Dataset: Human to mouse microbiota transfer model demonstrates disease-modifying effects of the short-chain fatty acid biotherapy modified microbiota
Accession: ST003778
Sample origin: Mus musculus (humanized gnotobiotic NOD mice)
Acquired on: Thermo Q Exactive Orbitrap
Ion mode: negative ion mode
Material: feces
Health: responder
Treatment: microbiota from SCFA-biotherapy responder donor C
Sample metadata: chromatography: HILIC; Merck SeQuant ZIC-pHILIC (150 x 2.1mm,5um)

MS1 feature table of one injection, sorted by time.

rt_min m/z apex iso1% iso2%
4.87 277.156 1.7e6 - -
4.87 476.277 1.5e6 - -
4.87 619.421 1.3e6 - -
4.87 329.104 1.1e6 - -
4.87 325.202 1.0e6 - -
4.87 242.176 8.9e5 - -
4.87 540.330 7.4e5 - -
4.89 513.271 1.1e6 - -
4.89 131.071 8.1e5 - -
4.89 517.352 8.0e5 - -
4.89 277.072 7.8e5 - -
4.89 247.134 5.8e5 - -
4.90 517.283 1.3e6 - -
4.90 450.262 9.8e5 - -
4.90 472.351 9.5e5 - -
4.90 305.107 9.5e5 - -
4.90 166.054 8.2e5 - -
4.90 101.061 6.8e5 - -
4.92 531.298 2.3e6 - -
4.92 283.095 1.0e6 - -
4.92 267.030 9.6e5 - -
4.92 164.113 9.2e5 - -
4.92 280.220 8.7e5 - -
4.92 314.108 7.8e5 - -
4.92 305.175 7.6e5 - -
4.93 439.186 1.3e6 - -
4.93 384.596 1.3e6 - -
4.93 437.286 9.9e5 - -
4.95 520.832 1.1e6 - -
4.95 245.564 1.1e6 - -
4.95 257.165 9.5e5 - -
4.95 354.273 8.9e5 - -
4.95 292.147 8.2e5 - -
4.96 254.112 2.7e6 - -
4.96 605.405 1.5e6 - -
4.98 331.121 9.5e5 - -
4.98 770.196 9.2e5 - -
4.98 270.070 7.6e5 - -
4.99 471.242 1.4e6 - -
4.99 291.054 1.0e6 - -
4.99 252.573 7.5e5 - -
4.99 299.131 5.2e5 - -
5.01 325.141 1.5e6 - -
5.01 380.175 1.4e6 - -
5.01 300.140 1.2e6 - -
5.01 227.154 1.1e6 - -
5.01 320.115 9.7e5 - -
5.01 377.291 6.5e5 - -
5.02 421.260 2.6e6 - -
5.02 385.223 2.5e6 - -
5.02 425.218 2.3e6 - -
5.02 237.113 2.3e6 - -
5.02 458.276 2.2e6 - -
5.02 267.160 2.2e6 - -
5.02 485.219 1.8e6 - -
5.02 446.156 1.6e6 - -
5.02 127.076 1.5e6 - -
5.02 221.028 1.5e6 - -
5.02 405.223 1.5e6 - -
5.02 211.097 1.5e6 - -
5.02 552.267 1.4e6 - -
5.02 207.086 1.4e6 - -
5.02 374.162 1.4e6 - -
5.02 275.187 1.4e6 - -
5.02 329.197 1.3e6 - -
5.02 522.245 1.3e6 - -
5.02 272.136 1.3e6 - -
5.02 235.152 1.3e6 - -
5.02 272.636 1.3e6 - -
5.02 276.089 1.3e6 - -
5.02 353.196 1.2e6 - -
5.02 417.249 1.2e6 - -
5.02 539.250 1.2e6 - -
5.02 268.082 1.1e6 - -
5.02 489.271 1.1e6 - -
5.02 314.124 1.1e6 - -
5.02 269.139 1.1e6 - -
5.02 279.123 1.1e6 - -
5.02 227.092 1.0e6 - -
5.02 199.134 1.0e6 - -
5.02 377.087 1.0e6 - -
5.02 363.156 1.0e6 - -
5.02 284.114 9.9e5 - -
5.02 215.129 9.7e5 - -
5.02 375.274 9.5e5 - -
5.02 351.217 9.0e5 - -
5.02 403.151 8.5e5 - -
5.02 228.634 7.8e5 - -
5.02 365.196 7.8e5 - -
5.02 411.206 7.7e5 - -
5.02 237.077 7.6e5 - -
5.02 306.098 7.6e5 - -
5.02 348.158 6.9e5 - -
5.02 335.077 6.6e5 - -
5.02 292.119 6.3e5 - -
5.02 361.093 6.3e5 - -
5.04 183.102 2.7e6 - -
5.04 357.191 2.7e6 20 -
5.04 255.160 2.6e6 - -
5.04 391.180 2.6e6 - -
5.04 115.076 2.6e6 - -
5.04 157.087 2.3e6 - -
5.04 357.167 2.3e6 - -
5.04 391.209 2.2e6 - -
5.04 401.217 2.1e6 - -
5.04 293.133 2.1e6 - -
5.04 214.108 1.9e6 - -
5.04 265.144 1.9e6 - -
5.04 465.323 1.9e6 - -
5.04 440.210 1.9e6 - -
5.04 403.232 1.8e6 - -
5.04 269.115 1.8e6 - -
5.04 319.212 1.8e6 - -
5.04 199.089 1.7e6 - -
5.04 300.193 1.7e6 - -
5.04 269.175 1.7e6 - -
5.04 289.166 1.7e6 - -
5.04 276.639 1.7e6 - -
5.04 389.252 1.7e6 - -
5.04 193.070 1.6e6 - -
5.04 202.075 1.6e6 - -
5.04 318.150 1.6e6 - -
5.04 203.083 1.5e6 - -
5.04 271.130 1.5e6 - -
5.04 365.233 1.5e6 - -
5.04 338.173 1.4e6 - -
5.04 304.118 1.4e6 - -
5.04 200.093 1.4e6 - -
5.04 129.092 1.4e6 - -
5.04 266.127 1.4e6 - -
5.04 410.193 1.3e6 - -
5.04 299.186 1.3e6 - -
5.04 504.234 1.2e6 - -
5.04 405.160 1.2e6 - -
5.04 314.209 1.2e6 - -
5.04 443.228 1.1e6 - -
5.04 303.181 1.1e6 - -
5.04 592.225 1.1e6 - -
5.04 231.588 1.1e6 - -
5.04 356.182 1.0e6 - -
5.04 253.119 1.0e6 - -
5.04 244.605 1.0e6 - -
5.04 329.067 9.5e5 - -
5.04 347.077 9.4e5 - -
5.04 297.134 9.2e5 - -
5.04 348.109 9.2e5 - -
5.04 315.099 9.0e5 - -
5.04 169.087 8.8e5 - -
5.04 303.217 8.7e5 - -
5.04 391.154 8.5e5 - -
5.04 335.125 8.4e5 - -
5.04 187.097 7.9e5 - -
5.04 370.198 7.7e5 - -
5.04 546.274 6.9e5 - -
5.04 251.092 6.0e5 - -
5.05 315.180 2.7e6 - -
5.05 317.197 2.7e6 - -
5.05 281.139 2.4e6 - -
5.05 503.250 2.3e6 - -
5.05 261.134 1.9e6 - -
5.05 253.144 1.7e6 - -
5.05 554.283 1.7e6 - -
5.05 317.115 1.6e6 - -
5.05 261.171 1.5e6 - -
5.05 466.292 1.5e6 - -
5.05 315.144 1.4e6 - -
5.05 381.191 1.3e6 - -
5.05 596.240 1.2e6 - -
5.05 429.093 1.2e6 - -
5.05 241.145 1.2e6 - -
5.05 267.135 1.1e6 - -
5.05 173.118 1.1e6 - -
5.05 227.103 1.1e6 - -
5.05 355.176 1.1e6 - -
5.05 285.135 1.0e6 - -
5.05 267.088 9.9e5 - -
5.05 234.077 9.8e5 - -
5.05 421.161 9.7e5 - -
5.05 308.113 9.4e5 - -
5.05 257.176 9.4e5 - -
5.05 252.087 9.1e5 - -
5.05 333.147 9.1e5 - -
5.05 241.072 9.0e5 - -
5.05 393.264 8.6e5 - -
5.05 633.293 8.6e5 - -
5.05 367.151 7.9e5 - -
5.05 199.097 7.4e5 - -
5.05 334.130 6.8e5 - -
5.07 353.172 2.3e6 - -
5.07 319.074 1.7e6 - -
5.07 278.103 1.5e6 - -
5.07 237.124 1.5e6 - -
5.07 299.149 1.4e6 - -
5.07 287.056 1.4e6 - -
5.07 435.178 1.4e6 - -
5.07 185.106 1.4e6 - -
5.07 201.113 1.3e6 - -
5.07 357.213 1.2e6 - -
5.07 349.202 1.2e6 - -
5.07 279.087 1.1e6 - -
